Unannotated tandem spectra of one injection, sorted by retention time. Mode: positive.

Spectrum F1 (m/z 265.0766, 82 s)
peak_mz <- c(100.0806, 110.0363, 120.0745, 150.0799, 152.0346, 152.0557, 204.1057, 206.1251, 241.8240, 265.0769)
rel_int <- c(7, 7, 16, 7, 7, 100, 7, 7, 7, 21)

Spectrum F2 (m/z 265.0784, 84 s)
peak_mz <- c(86.9766, 122.0708, 130.0517, 135.0298, 152.0554, 174.9861, 185.1291, 191.9709, 248.0967, 257.1342)
rel_int <- c(6, 10, 6, 17, 100, 6, 6, 7, 6, 6)

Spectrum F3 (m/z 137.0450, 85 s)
peak_mz <- c(86.9467, 94.0620, 117.0168, 119.0366, 120.0471, 133.9777, 137.0468)
rel_int <- c(7, 7, 6, 8, 6, 11, 100)

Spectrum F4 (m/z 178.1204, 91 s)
peak_mz <- c(84.0856, 86.0923, 119.0509, 120.0576, 132.9798, 137.0630, 148.9971, 160.0405, 175.1236, 178.1216)
rel_int <- c(6, 7, 14, 6, 6, 7, 5, 11, 11, 100)

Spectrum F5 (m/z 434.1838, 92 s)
peak_mz <- c(127.0863, 169.0972, 183.1078, 201.0690, 215.0822, 240.1687, 272.1142, 392.1776, 416.1819, 434.1820)
rel_int <- c(6, 11, 4, 7, 4, 4, 4, 6, 3, 100)

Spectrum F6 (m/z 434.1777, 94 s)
peak_mz <- c(127.0384, 128.0538, 169.0934, 200.1086, 201.0697, 203.0815, 257.1935, 272.1095, 416.1733, 432.2387)
rel_int <- c(38, 56, 100, 52, 68, 40, 47, 50, 43, 76)

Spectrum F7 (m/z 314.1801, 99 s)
peak_mz <- c(116.0677, 136.0684, 143.1173, 173.0921, 197.1242, 213.1217, 215.1354, 272.1717, 312.1619, 314.1803)
rel_int <- c(8, 6, 7, 8, 9, 10, 15, 6, 10, 100)

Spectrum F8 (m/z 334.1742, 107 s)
peak_mz <- c(86.0979, 158.0588, 175.0854, 187.1047, 201.0869, 203.0797, 204.0628, 221.0929, 332.1727, 334.1772)
rel_int <- c(40, 25, 39, 17, 21, 13, 13, 100, 23, 48)

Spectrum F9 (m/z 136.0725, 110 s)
peak_mz <- c(84.0747, 115.0092, 116.0702, 116.9771, 125.0221, 130.0755, 136.0728)
rel_int <- c(3, 4, 4, 4, 5, 4, 100)

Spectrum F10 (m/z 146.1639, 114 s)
peak_mz <- c(98.0343, 112.1124, 113.1147, 118.0585, 128.0881, 129.1422, 130.0885, 130.1376, 139.0942, 146.1654)
rel_int <- c(7, 18, 6, 7, 7, 9, 16, 7, 10, 100)

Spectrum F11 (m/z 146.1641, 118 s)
peak_mz <- c(110.0565, 112.1090, 115.0353, 118.0643, 123.0177, 124.0161, 124.1105, 129.1075, 129.1448, 146.1644)
rel_int <- c(5, 13, 5, 7, 6, 5, 5, 5, 13, 100)

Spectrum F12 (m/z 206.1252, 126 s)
peak_mz <- c(110.0700, 111.0647, 120.0817, 142.1035, 155.1379, 172.1089, 175.1246, 188.0753, 197.1637, 206.1264)
rel_int <- c(21, 9, 14, 8, 8, 7, 12, 7, 7, 100)

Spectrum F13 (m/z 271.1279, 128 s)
peak_mz <- c(84.0797, 86.0967, 112.0393, 130.0845, 156.0766, 168.1362, 175.1167, 225.1251, 227.1263, 243.0670)
rel_int <- c(58, 59, 83, 73, 61, 47, 65, 100, 54, 59)

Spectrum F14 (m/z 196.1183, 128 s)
peak_mz <- c(84.0823, 110.0721, 120.0811, 121.0849, 128.0860, 155.9737, 159.0540, 173.9862, 186.1334, 196.1203)
rel_int <- c(22, 21, 100, 27, 23, 29, 31, 24, 35, 64)

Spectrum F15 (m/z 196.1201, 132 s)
peak_mz <- c(84.0854, 105.0290, 120.0803, 121.0841, 122.0695, 129.1013, 147.1155, 186.1376, 189.1128, 196.1227)
rel_int <- c(13, 13, 97, 15, 13, 18, 19, 14, 13, 100)

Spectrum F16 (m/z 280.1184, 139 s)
peak_mz <- c(86.0973, 110.0706, 120.0117, 120.0457, 136.0741, 146.0600, 159.0876, 217.0874, 263.1056, 280.1195)
rel_int <- c(61, 25, 54, 22, 23, 39, 26, 24, 24, 100)

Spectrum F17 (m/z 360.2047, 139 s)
peak_mz <- c(86.0977, 116.0715, 143.1178, 201.1204, 228.1307, 229.1182, 243.1308, 247.1069, 351.6838, 358.7033)
rel_int <- c(97, 100, 47, 55, 65, 78, 83, 58, 69, 46)

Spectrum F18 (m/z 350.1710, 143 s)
peak_mz <- c(86.0990, 116.0715, 123.0542, 136.0774, 143.0802, 191.0844, 236.1384, 237.0868, 348.2120, 350.1728)
rel_int <- c(64, 42, 95, 42, 56, 46, 62, 32, 67, 100)

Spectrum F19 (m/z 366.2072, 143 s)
peak_mz <- c(110.0720, 136.0741, 147.1140, 157.1370, 199.1107, 201.1253, 229.1537, 263.1413, 364.1822, 366.2123)
rel_int <- c(41, 27, 28, 26, 29, 32, 64, 29, 38, 100)

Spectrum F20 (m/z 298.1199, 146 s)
peak_mz <- c(86.0965, 110.0706, 120.0784, 129.1038, 130.0511, 135.0903, 136.0775, 154.0863, 296.1515, 298.1184)
rel_int <- c(73, 25, 27, 27, 42, 62, 50, 21, 22, 100)

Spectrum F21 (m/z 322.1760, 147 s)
peak_mz <- c(86.0963, 120.0797, 124.0743, 129.1033, 141.1024, 166.0855, 208.0514, 306.1366, 320.1676, 320.6541)
rel_int <- c(50, 100, 69, 58, 81, 49, 63, 50, 55, 47)

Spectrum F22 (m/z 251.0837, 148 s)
peak_mz <- c(107.0459, 130.0652, 131.0653, 132.0771, 149.0573, 149.0755, 174.0547, 225.1251, 249.1210, 251.0845)
rel_int <- c(6, 100, 7, 9, 8, 6, 8, 10, 7, 32)

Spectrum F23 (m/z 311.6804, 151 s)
peak_mz <- c(86.0977, 120.0802, 129.1017, 159.0757, 207.1110, 244.1628, 301.1660, 302.6686, 303.1770, 310.1693)
rel_int <- c(69, 100, 32, 32, 20, 22, 20, 19, 35, 22)

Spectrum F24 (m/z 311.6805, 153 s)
peak_mz <- c(86.0980, 120.0790, 136.0755, 159.0750, 241.0359, 263.1396, 292.1199, 302.6779, 310.1701, 311.6793)
rel_int <- c(100, 55, 29, 37, 29, 45, 27, 48, 27, 61)

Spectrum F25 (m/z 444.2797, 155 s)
peak_mz <- c(127.0877, 146.0259, 173.1279, 197.1309, 229.1514, 230.1559, 245.1855, 313.1934, 314.1655, 442.2618)
rel_int <- c(76, 58, 91, 62, 100, 58, 61, 73, 59, 79)

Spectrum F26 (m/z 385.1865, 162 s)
peak_mz <- c(86.0974, 116.0730, 123.0554, 129.1028, 155.0806, 221.0909, 263.1342, 347.2220, 383.2258, 385.1902)
rel_int <- c(32, 27, 44, 25, 46, 30, 35, 32, 44, 100)

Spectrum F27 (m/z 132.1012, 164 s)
peak_mz <- c(78.9941, 86.0977, 114.0917, 121.9559, 122.0195, 132.1031)
rel_int <- c(9, 65, 7, 8, 7, 100)

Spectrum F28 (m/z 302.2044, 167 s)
peak_mz <- c(86.0968, 110.0708, 136.0739, 143.0934, 143.1165, 171.1099, 195.1492, 216.1299, 247.1348, 300.6980)
rel_int <- c(100, 55, 30, 28, 84, 68, 31, 29, 33, 72)

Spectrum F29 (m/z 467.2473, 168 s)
peak_mz <- c(116.0703, 202.0827, 207.1117, 213.1222, 225.1220, 226.1218, 235.1205, 352.1956, 465.2107, 465.2602)
rel_int <- c(82, 84, 50, 51, 64, 100, 52, 69, 57, 96)

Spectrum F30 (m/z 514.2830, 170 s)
peak_mz <- c(126.0215, 173.1316, 201.1178, 213.1230, 215.1369, 460.2508, 461.2517, 478.2661, 512.2625, 514.2886)
rel_int <- c(37, 43, 46, 49, 49, 87, 41, 64, 43, 100)

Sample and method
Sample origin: Mus musculus
Instrument: maXis
Preparation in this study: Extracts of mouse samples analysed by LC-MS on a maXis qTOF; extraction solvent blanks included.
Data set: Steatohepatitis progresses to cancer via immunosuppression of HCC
